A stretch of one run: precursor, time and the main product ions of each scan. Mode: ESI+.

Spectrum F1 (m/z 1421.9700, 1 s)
(866.044 8);
(878.118 7);
(958.071 4);
(966.020 6);
(977.981 31);
(978.971 10);
(1078.044 34);
(1079.035 13);
(1090.029 59);
(1091.067 16);
(1177.982 18);
(1179.036 9);
(1190.006 87);
(1190.977 23);
(1269.947 4);
(1289.990 100);
(1291.021 31);
(1292.070 5)

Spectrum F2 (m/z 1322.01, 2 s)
(766.059 3);
(865.994 3);
(878.056 9);
(879.073 3);
(965.997 2);
(977.977 11);
(979.001 4);
(989.989 15);
(990.998 3);
(1077.993 10);
(1079.017 5);
(1090.036 27);
(1091.025 7);
(1169.983 2);
(1190.021 48);
(1191.026 12);
(1322.022 100)

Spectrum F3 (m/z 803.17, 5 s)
(517.507 28);
(523.529 21);
(531.402 15);
(537.644 14);
(545.526 100);
(546.562 27);
(547.514 24);
(551.559 13);
(559.509 46);
(560.424 13);
(573.483 48);
(742.827 13);
(769.648 40);
(770.525 13);
(771.714 13);
(783.657 29);
(784.569 29);
(785.474 23)

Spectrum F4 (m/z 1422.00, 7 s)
(765.973 1);
(866.020 3);
(878.107 3);
(965.991 2);
(978.014 10);
(978.989 3);
(1077.992 10);
(1078.975 3);
(1090.051 19);
(1091.028 5);
(1177.965 6);
(1178.944 3);
(1190.049 29);
(1191.009 9);
(1289.968 34);
(1290.978 12);
(1291.986 2);
(1422.016 100)

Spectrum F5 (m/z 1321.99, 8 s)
(766.117 3);
(865.984 2);
(878.038 7);
(879.103 2);
(966.018 2);
(978.008 12);
(979.098 3);
(990.074 13);
(991.027 3);
(1070.036 1);
(1077.982 13);
(1079.024 3);
(1090.025 32);
(1090.964 6);
(1189.998 47);
(1191.056 15);
(1321.974 100)

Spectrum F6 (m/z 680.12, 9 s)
(423.358 11);
(451.406 9);
(491.430 13);
(505.387 17);
(506.371 12);
(507.311 11);
(605.398 9);
(619.575 26);
(622.404 9);
(623.526 26);
(646.910 13);
(647.511 54);
(648.456 16);
(660.781 51);
(661.453 100);
(662.571 54);
(663.594 9);
(678.600 11)

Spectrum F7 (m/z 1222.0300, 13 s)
(765.902 3);
(778.080 5);
(866.075 4);
(878.030 14);
(879.025 3);
(889.993 10);
(891.035 2);
(977.998 20);
(979.000 6);
(990.061 30);
(991.092 7);
(1070.012 3);
(1089.991 66);
(1091.023 15);
(1222.014 100)

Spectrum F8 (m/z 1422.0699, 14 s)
(765.954 4);
(865.990 8);
(866.997 4);
(878.046 7);
(966.049 6);
(977.955 28);
(979.019 10);
(1077.980 34);
(1079.052 11);
(1090.051 52);
(1091.014 13);
(1178.021 23);
(1179.079 7);
(1189.964 84);
(1190.928 23);
(1289.976 100);
(1291.002 34);
(1292.107 5)

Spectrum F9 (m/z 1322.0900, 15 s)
(766.056 7);
(866.055 7);
(878.035 17);
(879.070 6);
(978.066 23);
(979.009 9);
(990.118 32);
(991.126 7);
(1078.017 20);
(1079.056 10);
(1090.016 60);
(1091.059 15);
(1170.042 4);
(1190.017 100);
(1191.016 32);
(1192.038 3)

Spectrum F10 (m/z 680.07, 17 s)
(255.159 7);
(422.245 9);
(423.328 8);
(491.393 12);
(505.465 15);
(506.361 10);
(550.348 7);
(607.559 7);
(618.810 10);
(619.533 19);
(620.585 13);
(623.456 16);
(647.543 45);
(648.557 15);
(660.673 48);
(661.446 100);
(662.475 27);
(663.468 10)

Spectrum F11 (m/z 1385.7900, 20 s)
(1015.862 44);
(1058.217 29);
(1072.252 43);
(1230.314 51);
(1241.119 40);
(1264.378 80);
(1283.402 29);
(1317.935 55);
(1336.715 47);
(1337.516 63);
(1339.239 31);
(1348.297 74);
(1348.990 45);
(1349.811 60);
(1352.634 100);
(1366.037 89);
(1366.935 87);
(1368.007 32)

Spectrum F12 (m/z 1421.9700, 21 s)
(866.019 4);
(866.924 2);
(878.059 3);
(965.916 2);
(977.966 10);
(978.948 4);
(1078.022 12);
(1079.110 4);
(1090.034 19);
(1091.066 6);
(1178.013 7);
(1178.954 4);
(1190.034 31);
(1190.998 8);
(1289.956 39);
(1291.022 13);
(1373.629 3);
(1421.960 100)

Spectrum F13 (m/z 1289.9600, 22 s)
(845.944 2);
(866.031 1);
(946.083 1);
(947.105 1);
(958.022 4);
(959.142 2);
(965.953 2);
(977.969 1);
(1058.043 11);
(1067.233 1);
(1078.123 4);
(1078.991 2);
(1157.972 7);
(1159.009 2);
(1177.919 8);
(1179.022 2);
(1270.074 7);
(1289.975 100)

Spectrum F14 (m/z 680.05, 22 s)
(490.573 7);
(491.455 10);
(505.415 16);
(506.400 8);
(567.359 8);
(605.371 9);
(619.402 21);
(621.323 10);
(622.803 14);
(623.450 12);
(643.191 9);
(647.493 28);
(648.395 7);
(649.688 7);
(660.836 41);
(661.521 100);
(662.489 35);
(663.415 8)

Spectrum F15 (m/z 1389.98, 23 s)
(734.136 12);
(945.966 61);
(966.032 18);
(1046.098 11);
(1058.132 73);
(1058.856 10);
(1060.229 10);
(1066.982 10);
(1077.951 10);
(1157.967 100);
(1159.121 29);
(1159.728 13);
(1177.944 21);
(1178.813 21);
(1257.977 46);
(1277.988 27);
(1278.935 16);
(1370.102 31)

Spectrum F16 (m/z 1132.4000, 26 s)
(685.531 49);
(741.310 17);
(844.642 12);
(858.682 17);
(860.095 22);
(874.793 12);
(986.879 11);
(995.517 13);
(1004.839 15);
(1074.240 26);
(1086.222 34);
(1096.029 28);
(1096.995 23);
(1109.692 11);
(1113.130 100);
(1113.872 43);
(1114.906 42);
(1115.983 22)

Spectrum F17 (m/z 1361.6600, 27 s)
(970.084 27);
(977.680 28);
(1230.975 30);
(1263.341 28);
(1313.625 34);
(1319.863 33);
(1320.496 80);
(1323.052 45);
(1325.923 51);
(1327.043 37);
(1329.724 34);
(1331.741 100);
(1333.732 29);
(1339.835 44);
(1341.109 56);
(1342.445 86);
(1343.321 38);
(1344.035 38)

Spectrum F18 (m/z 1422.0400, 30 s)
(865.991 8);
(878.067 7);
(966.084 6);
(978.044 28);
(979.002 8);
(1077.960 32);
(1079.055 10);
(1090.032 58);
(1091.012 14);
(1178.042 16);
(1179.107 7);
(1190.032 90);
(1191.100 24);
(1290.031 100);
(1291.023 27);
(1292.045 6);
(1363.205 15);
(1385.253 12)

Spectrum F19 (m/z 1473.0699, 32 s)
(663.471 24);
(1140.189 26);
(1141.138 20);
(1307.160 35);
(1339.730 40);
(1361.306 19);
(1379.887 20);
(1396.413 66);
(1418.863 23);
(1423.935 36);
(1430.438 89);
(1432.856 52);
(1434.011 29);
(1435.516 32);
(1437.645 35);
(1443.786 100);
(1448.481 49);
(1454.276 25)

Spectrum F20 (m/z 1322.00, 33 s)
(766.002 5);
(866.038 6);
(867.030 4);
(878.044 17);
(879.102 5);
(966.024 4);
(977.984 21);
(979.038 10);
(990.061 30);
(991.029 9);
(1078.006 24);
(1079.055 7);
(1089.986 59);
(1091.057 17);
(1170.012 3);
(1189.986 100);
(1191.011 27)

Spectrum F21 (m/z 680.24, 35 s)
(491.541 9);
(492.399 7);
(505.355 10);
(506.401 11);
(511.383 7);
(567.369 9);
(618.341 10);
(619.477 28);
(620.426 8);
(621.382 11);
(623.393 15);
(644.417 8);
(647.562 29);
(648.519 9);
(660.794 35);
(661.471 100);
(662.556 28);
(663.574 9)

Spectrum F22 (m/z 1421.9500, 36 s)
(865.958 9);
(878.049 9);
(965.997 4);
(966.987 4);
(977.983 29);
(978.984 11);
(1078.017 42);
(1078.996 13);
(1089.969 55);
(1091.167 18);
(1169.898 5);
(1177.970 17);
(1179.032 8);
(1190.029 95);
(1190.982 22);
(1289.953 100);
(1290.958 35);
(1292.094 5)

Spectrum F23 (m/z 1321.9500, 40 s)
(765.987 7);
(778.103 3);
(865.992 6);
(878.090 17);
(879.164 4);
(965.939 3);
(978.009 26);
(979.083 8);
(990.056 36);
(991.070 7);
(1077.983 20);
(1079.013 8);
(1090.064 74);
(1091.005 19);
(1170.082 6);
(1190.056 100);
(1191.034 23);
(1192.018 3)

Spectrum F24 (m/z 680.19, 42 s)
(423.440 7);
(491.425 10);
(505.550 15);
(506.517 6);
(543.868 5);
(561.179 6);
(567.284 7);
(618.589 7);
(619.524 21);
(620.646 6);
(622.626 7);
(623.513 13);
(647.537 21);
(648.547 8);
(660.726 19);
(661.540 100);
(662.525 24);
(663.296 6)

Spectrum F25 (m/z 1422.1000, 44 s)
(866.053 7);
(878.103 7);
(965.949 6);
(978.002 30);
(979.013 7);
(1077.982 30);
(1079.055 15);
(1090.026 56);
(1090.973 16);
(1170.093 6);
(1178.021 21);
(1179.061 8);
(1189.968 91);
(1191.037 22);
(1192.114 5);
(1289.975 100);
(1290.958 30);
(1291.929 5)

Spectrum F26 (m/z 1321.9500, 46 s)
(766.058 5);
(767.093 3);
(865.958 4);
(878.021 16);
(879.063 6);
(977.995 22);
(978.976 8);
(990.063 31);
(991.028 8);
(1077.954 20);
(1079.035 9);
(1089.999 58);
(1090.965 13);
(1189.974 100);
(1190.964 29)

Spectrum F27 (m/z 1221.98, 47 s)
(766.001 7);
(778.023 5);
(829.693 5);
(830.758 3);
(865.940 5);
(878.064 20);
(879.078 5);
(890.038 16);
(891.076 4);
(977.970 24);
(978.971 10);
(990.012 41);
(991.041 8);
(1070.016 3);
(1090.023 100);
(1091.018 18)

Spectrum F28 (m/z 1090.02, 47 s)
(746.002 2);
(758.059 2);
(766.046 1);
(846.095 1);
(847.155 1);
(858.110 4);
(858.996 1);
(866.110 2);
(867.134 1);
(877.862 2);
(956.090 1);
(957.971 9);
(958.974 2);
(978.087 11);
(979.188 3);
(1069.933 7);
(1071.003 2);
(1090.032 100)

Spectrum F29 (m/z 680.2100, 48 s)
(423.464 8);
(491.473 10);
(505.428 17);
(567.244 9);
(605.313 8);
(619.422 23);
(620.478 11);
(622.286 8);
(623.303 27);
(642.704 7);
(643.663 9);
(647.531 19);
(648.536 12);
(660.666 35);
(661.484 100);
(662.527 31);
(663.473 10);
(678.514 9)

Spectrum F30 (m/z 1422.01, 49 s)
(766.026 2);
(866.029 3);
(878.125 3);
(966.064 2);
(978.065 10);
(979.082 4);
(1078.019 10);
(1079.002 4);
(1090.058 19);
(1091.007 5);
(1178.041 6);
(1179.015 3);
(1189.989 29);
(1190.994 9);
(1290.026 35);
(1291.017 12);
(1292.150 2);
(1421.989 100)

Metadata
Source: Prochlorococcus marinus
Mass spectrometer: LTQ XL
Preparation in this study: Total lipid extract of culture; LTQ XL mass spectrometry, positive ion mode.
Strain: MIT 9215
Extract: total lipid extract
Method: LTQ XL, positive mode
Material: culture cells
Study: Prochlorococcus marinus str. MIT 9215 TLE positive mode
Tags: Cyanobacteria, intact polar lipids, Prochlorococcus
